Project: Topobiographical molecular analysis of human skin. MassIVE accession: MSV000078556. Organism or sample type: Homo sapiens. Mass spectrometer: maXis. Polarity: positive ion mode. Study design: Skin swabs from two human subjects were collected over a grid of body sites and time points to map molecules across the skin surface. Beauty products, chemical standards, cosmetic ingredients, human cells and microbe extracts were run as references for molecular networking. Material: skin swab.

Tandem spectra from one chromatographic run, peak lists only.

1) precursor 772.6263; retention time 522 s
large, 50-100%: 117.0914, 173.1535 | medium, 10-50%: 115.1114, 175.1299, 185.1338, 217.1747, 231.1948, 270.2210, 289.2403, 291.2149, 298.7432, 299.2369, 301.2146, 339.7354, 348.7580, 356.7864, 395.3203, 415.8306, 473.3727, 540.4045, 582.3991, 708.5230

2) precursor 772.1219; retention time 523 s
large, 50-100%: 115.1121, 117.0919, 173.1531, 233.1749, 269.7193, 298.7406, 327.7611, 397.2874, 582.3973 | medium, 10-50%: 159.1370, 231.1938, 234.1737, 289.2327, 330.7480, 347.2702, 365.7848, 385.7884, 394.8026, 408.3017, 414.8278, 511.3918, 582.8937

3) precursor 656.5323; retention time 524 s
large, 50-100%: 157.1223, 371.2380, 582.4084, 582.9116, 647.9881 | medium, 10-50%: 115.0742, 116.0787, 157.1507, 177.1154, 215.1682, 235.1588, 337.1071, 402.9467, 427.0219, 593.3840, 604.9224, 617.3619, 637.1441, 648.9865, 650.9606, 654.3806, 654.8958

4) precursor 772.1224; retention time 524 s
large, 50-100%: 173.1534 | medium, 10-50%: 115.1102, 117.0904, 157.1226, 231.1946, 233.1747, 269.7228, 289.2384, 291.2196, 298.7441, 301.2160, 356.7815, 365.1395, 415.8269, 480.8578, 541.4222, 617.4163 | small, 0-10%: 357.7750, 464.3694, 502.3730, 583.4091, 656.5327

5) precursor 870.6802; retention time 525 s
large, 50-100%: 867.6556, 868.1581, 868.6592 | medium, 10-50%: 115.1132, 173.1539, 289.2371, 291.2157, 869.1623 | small, 0-10%: 145.1253, 159.1409, 175.1326, 176.1390, 231.1962, 329.2566, 581.4053, 582.4048, 582.8924, 716.4626, 786.0639, 861.6452, 868.3228, 868.8208

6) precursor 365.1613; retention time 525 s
large, 50-100%: 141.1176, 177.1101, 189.0171, 243.0947, 252.8738, 282.8934, 282.9536, 360.2877

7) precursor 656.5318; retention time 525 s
large, 50-100%: 582.8965, 647.9841, 648.9906 | medium, 10-50%: 153.1268, 157.1209, 158.9604, 173.1165, 226.9751, 233.1812, 257.2237, 258.8236, 328.7553, 365.2178, 571.4150, 581.3958, 592.1206, 597.3133, 612.3876, 648.4719, 649.4884, 651.0753, 654.5206

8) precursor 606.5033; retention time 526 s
large, 50-100%: 597.9539, 598.4566 | medium, 10-50%: 117.0894, 175.1269, 232.1850, 233.1762, 241.2001, 256.1565, 270.2260, 270.7279, 291.2131, 299.7292, 301.2111, 327.7689, 340.3624, 443.8521, 570.3696, 580.4275, 598.1588, 598.9546, 600.4180, 602.0892

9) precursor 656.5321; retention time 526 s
large, 50-100%: 157.1223, 290.7228, 582.4069, 582.9017, 647.9839, 650.9583 | medium, 10-50%: 115.0762, 117.0919, 176.1403, 227.1757, 233.0870, 283.2545, 302.8973, 309.2835, 331.7286, 407.2960, 445.8229, 534.3671, 648.4766, 648.9791, 650.8010, 652.9889

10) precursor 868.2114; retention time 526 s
large, 50-100%: 115.1111, 117.0907, 173.1535, 175.1332, 231.1983, 233.1755 | medium, 10-50%: 99.0816, 157.1208, 174.1558, 299.2510, 307.2589, 330.7372, 337.0974, 371.2441, 405.3045, 405.8411, 406.3218, 429.2866, 526.9705, 785.5458, 786.0468, 793.5682

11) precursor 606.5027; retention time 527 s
large, 50-100%: 597.9548, 598.4548 | medium, 10-50%: 115.1139, 117.0911, 173.1535, 174.1556, 231.1939, 232.2020, 233.1760, 243.1709, 290.2355, 327.7594, 356.7768, 358.2826, 597.4762, 598.9584, 599.4515, 600.4319, 600.8361, 600.9368 | small, 0-10%: 272.1888, 394.2143

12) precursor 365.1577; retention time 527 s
large, 50-100%: 107.9660, 151.0964, 179.1266, 214.9618, 244.1143, 277.1378 | medium, 10-50%: 243.1009

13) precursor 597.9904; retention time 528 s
large, 50-100%: 173.1529, 233.1771 | medium, 10-50%: 115.1123, 117.0920, 175.1326, 231.1922, 234.1810, 241.2012, 243.1766, 247.8592, 269.7190, 270.2173, 290.2330, 298.7433, 299.2423, 309.2520, 327.7612, 328.2639, 347.2765, 356.7844, 385.8021, 594.4612

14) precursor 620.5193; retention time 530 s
large, 50-100%: 173.1497, 611.9755, 612.4824, 616.9357, 617.4320, 617.9288, 618.4459 | medium, 10-50%: 117.0875, 233.1709, 249.0553, 280.1909, 283.9742, 312.7621, 337.0983, 356.7749, 357.2933, 582.4166, 608.4425, 609.4385, 615.3868, 617.8048, 618.9413

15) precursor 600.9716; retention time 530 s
large, 50-100%: 173.1533, 269.7181, 597.9531, 598.4559, 598.9581 | medium, 10-50%: 115.1113, 117.0917, 174.1558, 175.1321, 214.1553, 231.1956, 232.1973, 233.1743, 241.1965, 243.1773, 272.1951, 289.2382, 298.7373, 301.2140, 327.7663, 328.2605, 599.4590

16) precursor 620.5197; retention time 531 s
large, 50-100%: 173.1542, 616.9307, 617.4329 | medium, 10-50%: 115.1141, 117.0909, 175.1306, 231.1929, 233.1677, 234.1748, 289.2376, 301.2179, 309.6995, 365.1339, 598.4586, 608.9178, 609.4204, 611.9595, 612.4721, 612.9766, 617.9333, 618.4269, 618.9362

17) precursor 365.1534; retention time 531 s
large, 50-100%: 107.9618, 185.1284, 243.0948, 250.0896, 339.1529

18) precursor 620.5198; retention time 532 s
large, 50-100%: 173.1532, 611.9677, 617.4354, 617.9318 | medium, 10-50%: 115.1130, 117.0917, 231.1967, 269.7147, 280.1867, 289.2391, 347.2826, 597.9548, 598.4507, 600.9365, 608.4290, 608.9200, 609.4238, 612.4678, 612.9727, 616.9371, 618.4351, 618.9444

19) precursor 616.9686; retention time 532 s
large, 50-100%: 608.4178, 608.9236, 611.9738, 613.4326 | medium, 10-50%: 115.1096, 117.0932, 173.1535, 174.1618, 231.1963, 290.1252, 299.7363, 318.2319, 337.1115, 365.1384, 598.1981, 609.4250, 612.4764, 614.4265

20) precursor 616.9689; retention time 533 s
large, 50-100%: 173.1542, 608.4227, 608.9180, 612.4754, 613.4315 | medium, 10-50%: 115.1112, 117.0906, 159.1384, 175.1321, 231.1936, 232.1964, 233.1742, 289.2379, 309.2149, 309.7105, 463.3629, 609.4227, 611.9702, 612.9280, 612.9855

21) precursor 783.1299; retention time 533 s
large, 50-100%: 780.5954, 781.0975 | medium, 10-50%: 115.1124, 173.1545, 781.5976 | small, 0-10%: 117.0906, 231.1962

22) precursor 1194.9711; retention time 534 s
large, 50-100%: 115.1136, 116.1110, 129.9907, 159.1360, 231.1961, 233.1814, 249.2042, 611.4319, 785.5303, 793.5244, 939.4393

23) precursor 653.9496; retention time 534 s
large, 50-100%: 339.2895, 611.4256, 611.9290 | medium, 10-50%: 340.2911, 603.5362, 612.4269, 612.9200, 621.5479, 639.5507, 651.8880 | small, 0-10%: 95.0876, 249.0630, 265.2515, 337.1080, 418.2307, 503.0018, 530.0106, 601.6802, 619.9245, 629.4067, 631.9011, 649.1545

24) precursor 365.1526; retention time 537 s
large, 50-100%: 106.0410, 162.9708, 243.0996, 283.9945, 363.1688

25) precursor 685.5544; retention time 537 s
large, 50-100%: 611.4255, 611.9231 | medium, 10-50%: 117.0906, 133.0870, 157.1202, 171.0664, 233.1690, 253.1488, 257.9287, 273.1705, 277.9128, 300.2940, 319.7586, 353.2334, 436.8307, 528.3680, 611.0989, 657.8802, 677.0035, 677.5061, 682.6839, 683.4136

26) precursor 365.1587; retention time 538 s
large, 50-100%: 107.9662, 129.9838, 132.0981, 179.0814, 226.9541, 243.0937, 298.8625

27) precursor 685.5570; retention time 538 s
large, 50-100%: 157.1252, 612.4252, 678.0427 | medium, 10-50%: 107.9681, 117.0919, 157.1731, 158.1275, 215.1624, 226.9541, 235.1740, 292.2217, 322.2165, 444.3633, 611.4300, 611.9236, 629.3842, 644.4263, 677.0112, 677.5011, 677.8253, 678.0048, 683.8350

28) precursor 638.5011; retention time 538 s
large, 50-100%: 635.4914, 635.9897 | medium, 10-50%: 173.1536, 231.1926, 233.1781, 269.7192, 446.3143, 626.9763, 627.4794, 628.4812, 636.4939, 636.9905 | small, 0-10%: 115.1112, 167.1059, 174.1538, 270.7313, 289.2525, 298.7457, 327.7610, 329.2673, 487.2966, 627.3686

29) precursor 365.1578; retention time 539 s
large, 50-100%: 107.9660, 141.1149, 226.9482, 245.1000, 279.9250

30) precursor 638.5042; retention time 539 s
large, 50-100%: 635.4896, 635.9904, 636.4939 | medium, 10-50%: 115.1110, 173.1510, 626.9738, 627.4750, 636.9923 | small, 0-10%: 175.1327, 231.1942, 233.1742, 243.9529, 251.2008, 269.7202, 283.2612, 298.7422, 427.3011, 429.2772, 597.9520, 601.4308, 627.9803, 628.4698

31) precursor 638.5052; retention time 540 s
large, 50-100%: 635.4886, 635.9918, 636.4929 | medium, 10-50%: 115.1117, 173.1526, 626.9757, 627.4770, 627.9786, 636.9962 | small, 0-10%: 117.0906, 231.1954, 233.1755, 269.7179, 298.7379, 628.4789, 629.4535, 629.9545

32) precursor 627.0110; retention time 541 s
large, 50-100%: 173.1525, 231.1964, 269.7199 | medium, 10-50%: 115.1112, 117.0896, 175.1313, 232.2020, 233.1748, 234.1753, 243.1766, 270.2197, 272.1967, 289.2384, 298.7415, 299.2405, 327.7615, 347.2770, 356.7815, 388.2853, 624.7933, 625.1270, 625.4646

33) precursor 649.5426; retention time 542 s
large, 50-100%: 337.1005, 645.9564, 646.4596 | medium, 10-50%: 107.9639, 117.0904, 159.1383, 173.1522, 224.1681, 243.1678, 244.0677, 321.9665, 338.1125, 359.2616, 611.4232, 611.9345, 637.4445, 637.9464, 641.0034, 643.0135, 645.4407, 646.9658, 647.4542

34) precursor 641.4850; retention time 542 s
large, 50-100%: 637.9683, 638.4701, 638.9694 | medium, 10-50%: 639.4724 | small, 0-10%: 115.1111, 173.1525, 214.1545, 231.1957, 629.4510, 629.9545, 639.9711

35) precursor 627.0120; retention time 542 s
large, 50-100%: 173.1533 | medium, 10-50%: 115.1114, 117.0907, 174.1577, 175.1314, 214.1546, 231.1959, 232.1972, 233.1740, 241.1983, 243.1765, 269.7202, 270.2215, 289.2375, 298.7415, 299.2453, 327.7605, 356.7821, 624.7987 | small, 0-10%: 328.2618, 347.2804, 625.4734

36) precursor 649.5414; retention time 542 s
large, 50-100%: 645.9550, 646.9545 | medium, 10-50%: 115.1099, 117.0905, 141.1176, 233.1744, 271.1273, 289.2324, 309.1997, 337.1062, 338.1082, 357.7787, 371.2954, 626.9702, 637.9471, 640.9873, 641.4996, 641.9976, 646.4547, 647.4537, 647.8989, 647.9662

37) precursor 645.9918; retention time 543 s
large, 50-100%: 115.1114, 117.0914, 173.1532 | medium, 10-50%: 175.1523, 251.0497, 341.7688, 365.1279, 474.0417, 626.9733, 637.1440, 637.4385, 637.9441, 638.5399, 639.1459, 641.5001, 641.9490, 642.4527, 642.9551, 642.9994, 643.4866, 643.8309, 644.1492

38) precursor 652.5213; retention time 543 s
large, 50-100%: 649.5071, 650.0065 | medium, 10-50%: 337.1045, 640.9899, 648.9359, 650.5070, 651.0054 | small, 0-10%: 173.1514, 231.1971, 233.1771, 611.9448, 627.9797, 641.4871, 648.4329, 649.4310, 650.7008, 650.7636

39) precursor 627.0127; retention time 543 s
large, 50-100%: 173.1539 | medium, 10-50%: 115.1119, 117.0916, 175.1327, 231.1959, 233.1748, 243.1765, 269.7190, 270.2219, 272.1981, 289.2382, 298.7403, 299.2425, 301.2182, 327.7619, 328.2622, 330.2383, 356.7827 | small, 0-10%: 174.1572, 214.1549, 241.2003, 347.2799

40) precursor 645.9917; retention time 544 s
large, 50-100%: 173.1533, 637.4393, 637.9479, 642.4513 | medium, 10-50%: 115.1105, 117.0897, 118.0967, 127.1525, 289.2404, 337.1025, 338.2232, 347.2768, 580.5046, 626.9772, 640.9931, 641.4932, 641.9515, 642.9728, 644.1372, 644.4733

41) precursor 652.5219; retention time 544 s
large, 50-100%: 649.5055, 650.0071 | medium, 10-50%: 648.9352, 650.5073, 651.0117 | small, 0-10%: 117.0893, 173.1525, 337.1028, 627.4763, 640.9955, 641.4875, 641.9935, 648.4427, 649.4376, 649.9354

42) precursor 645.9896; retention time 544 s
large, 50-100%: 115.1113, 173.1548, 637.4446, 637.9452, 638.4438, 640.9882, 641.4936, 641.9453, 642.4490, 642.9542, 644.4790 | medium, 10-50%: 99.0816, 174.1624, 233.1736, 309.2027, 312.7582, 367.2458, 626.9702, 638.9445, 642.8223, 642.9985, 643.4021

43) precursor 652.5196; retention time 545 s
large, 50-100%: 649.5055, 650.0082 | medium, 10-50%: 648.9335, 649.4355, 650.5063, 651.0112 | small, 0-10%: 115.1114, 173.1523, 626.9777, 641.4944

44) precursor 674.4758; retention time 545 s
large, 50-100%: 640.4439, 640.9445 | medium, 10-50%: 365.1391, 641.4506, 672.4512 | small, 0-10%: 232.1107, 269.7181, 269.8618, 337.1038, 402.9625, 452.8271, 592.7059, 627.4553, 628.4717, 639.9774, 655.4473, 663.4966, 668.7356, 671.5141, 671.8291, 671.9299, 672.4955

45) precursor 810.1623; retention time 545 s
large, 50-100%: 640.4366, 640.9451 | medium, 10-50%: 99.0816, 116.1173, 173.1500, 175.1331, 185.1312, 192.9439, 203.1689, 231.1938, 427.3033, 483.3677, 545.3706, 617.8459, 640.9988, 641.4445, 648.9197, 658.4772, 682.9218, 683.4295, 775.8249, 808.4060

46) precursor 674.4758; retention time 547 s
large, 50-100%: 640.4440, 640.9453 | medium, 10-50%: 641.4497, 654.9344, 672.4785 | small, 0-10%: 220.0379, 233.1721, 337.1104, 472.8866, 627.4852, 629.9578, 640.7734, 641.9515, 644.9462, 651.2678, 651.4150, 655.4426, 663.5345, 670.4590, 671.4919, 671.8703, 672.0119

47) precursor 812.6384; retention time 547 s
large, 50-100%: 809.6142, 810.1184, 810.6162 | medium, 10-50%: 115.1133, 173.1530, 231.1946, 349.2570, 640.4485, 640.9446, 641.4470, 719.8829, 809.4125, 810.4051, 811.1116 | small, 0-10%: 116.1122, 233.2055, 270.7051, 327.7610, 611.4087, 683.4330, 767.4634, 801.1022

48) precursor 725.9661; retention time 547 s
large, 50-100%: 640.4460, 640.9474 | medium, 10-50%: 641.4483, 641.9479, 722.1945 | small, 0-10%: 117.0909, 129.9861, 322.3092, 323.2808, 337.1095, 374.3549, 417.2550, 437.2921, 452.7806, 524.8414, 553.8769, 555.7032, 557.7109, 626.9846, 633.0154, 639.1880, 716.8615

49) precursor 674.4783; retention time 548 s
large, 50-100%: 640.4456, 640.9457 | medium, 10-50%: 202.0962, 641.4499, 641.9473, 670.9292, 671.0150, 671.4958, 672.0073 | small, 0-10%: 135.1153, 173.1500, 239.1418, 283.2846, 308.2319, 337.7814, 415.3281, 549.1004, 556.4156, 569.4156, 649.4677, 655.4296, 672.4894

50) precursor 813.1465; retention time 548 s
large, 50-100%: 810.1132, 810.6176 | medium, 10-50%: 115.1111, 117.0921, 173.1537, 640.4485, 640.9495, 809.6136, 811.1208 | small, 0-10%: 171.1288, 174.1512, 233.1749, 311.2142, 360.8688, 445.3025, 463.7010, 641.4481, 725.4315, 804.1010, 809.4971, 810.4081, 811.6224

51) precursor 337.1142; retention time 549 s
large, 50-100%: 184.8906 | medium, 10-50%: 151.0939, 294.2676, 299.1820, 308.8953, 335.1790

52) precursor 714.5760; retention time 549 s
large, 50-100%: 640.4388 | medium, 10-50%: 157.1179, 233.1732, 270.2209, 323.2985, 330.2382, 332.3153, 342.9236, 356.3620, 634.5415, 635.4884, 637.9651, 640.9460, 641.4481, 641.9431, 657.4108, 677.4263, 692.3745, 706.0112, 710.8903, 711.9986, 712.6827

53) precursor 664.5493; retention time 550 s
large, 50-100%: 117.0930, 655.9944, 656.4927, 662.5046 | medium, 10-50%: 157.1232, 166.0871, 173.1549, 235.1881, 269.2023, 269.7180, 270.2177, 285.8435, 408.2556, 415.3280, 447.3100, 490.4173, 528.3495, 571.6997, 640.9532, 658.9760, 660.9707, 662.9492

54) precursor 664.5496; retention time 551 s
large, 50-100%: 117.0925, 173.1533, 655.9946 | medium, 10-50%: 115.1125, 174.1576, 175.1353, 231.1955, 233.1746, 269.7229, 273.7064, 291.2154, 292.2183, 298.7406, 336.7560, 347.2823, 627.4818, 648.0753, 656.5004, 657.0017, 658.4736, 662.1597, 662.2541

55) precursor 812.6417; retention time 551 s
large, 50-100%: 809.6160, 810.1198, 810.6212 | medium, 10-50%: 115.1107, 117.0901, 173.1527, 811.1222 | small, 0-10%: 231.1958

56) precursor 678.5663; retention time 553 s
large, 50-100%: 337.1040, 365.1355, 674.9773, 675.4846, 675.9730 | medium, 10-50%: 115.1095, 117.0886, 173.1547, 225.1576, 233.1793, 280.2978, 292.3000, 301.8051, 366.1357, 408.8266, 495.2581, 524.8962, 663.6915, 670.0144, 670.5131, 676.4788, 676.9835

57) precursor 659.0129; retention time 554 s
large, 50-100%: 231.1954, 655.9980, 656.5007, 656.9991 | medium, 10-50%: 115.1108, 117.0914, 173.1537, 174.1565, 214.1579, 233.1762, 269.7195, 272.1977, 289.2404, 298.7378, 327.7621, 330.2397, 347.2885, 356.7837, 357.2875, 359.2637, 405.3384, 657.4948

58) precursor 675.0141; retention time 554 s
large, 50-100%: 365.1379, 670.9647, 671.4777, 672.5217 | medium, 10-50%: 115.1110, 117.0911, 159.1384, 173.1559, 187.9389, 231.1914, 251.1555, 283.2623, 337.1082, 411.2986, 413.3130, 523.7444, 628.4420, 666.4653, 670.5001, 672.0191, 672.4844, 673.4913

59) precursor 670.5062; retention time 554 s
large, 50-100%: 666.9895, 667.4914 | medium, 10-50%: 667.9927, 668.4930 | small, 0-10%: 115.1114, 173.1536, 668.9957

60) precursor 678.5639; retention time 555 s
large, 50-100%: 365.1359, 674.9811, 675.4767, 675.9789 | medium, 10-50%: 115.1125, 117.0893, 173.1521, 257.1569, 299.2479, 337.1054, 338.1048, 338.3484, 366.1384, 655.9971, 663.4632, 667.9652, 670.0104, 670.5057, 676.4782, 676.6420, 676.9203, 676.9786

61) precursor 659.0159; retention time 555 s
large, 50-100%: 173.1533, 655.9965, 656.5001, 656.9988 | medium, 10-50%: 115.1116, 117.0907, 174.1572, 175.1336, 214.1563, 231.1964, 233.1752, 234.1796, 269.7216, 272.1968, 289.2375, 298.7399, 301.2206, 327.7623, 330.2383, 356.7813, 657.5005 | small, 0-10%: 405.3240

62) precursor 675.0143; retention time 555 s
large, 50-100%: 173.1540, 365.1375, 670.9662, 671.4746 | medium, 10-50%: 115.1116, 117.0932, 123.9359, 292.3119, 337.1045, 347.2762, 356.7793, 366.1364, 381.2375, 406.0618, 640.4458, 641.4323, 666.4578, 666.9687, 670.0074, 670.5117, 672.4733, 672.5181

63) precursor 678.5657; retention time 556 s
large, 50-100%: 674.9741, 675.4789, 675.9783 | medium, 10-50%: 115.1109, 117.0903, 173.1546, 231.1949, 337.1050, 365.1361, 366.1447, 670.0134, 670.5088, 671.0139, 676.4778, 676.9785 | small, 0-10%: 116.1194, 233.1810, 312.3189, 338.1016, 444.2879, 666.9554, 667.4591
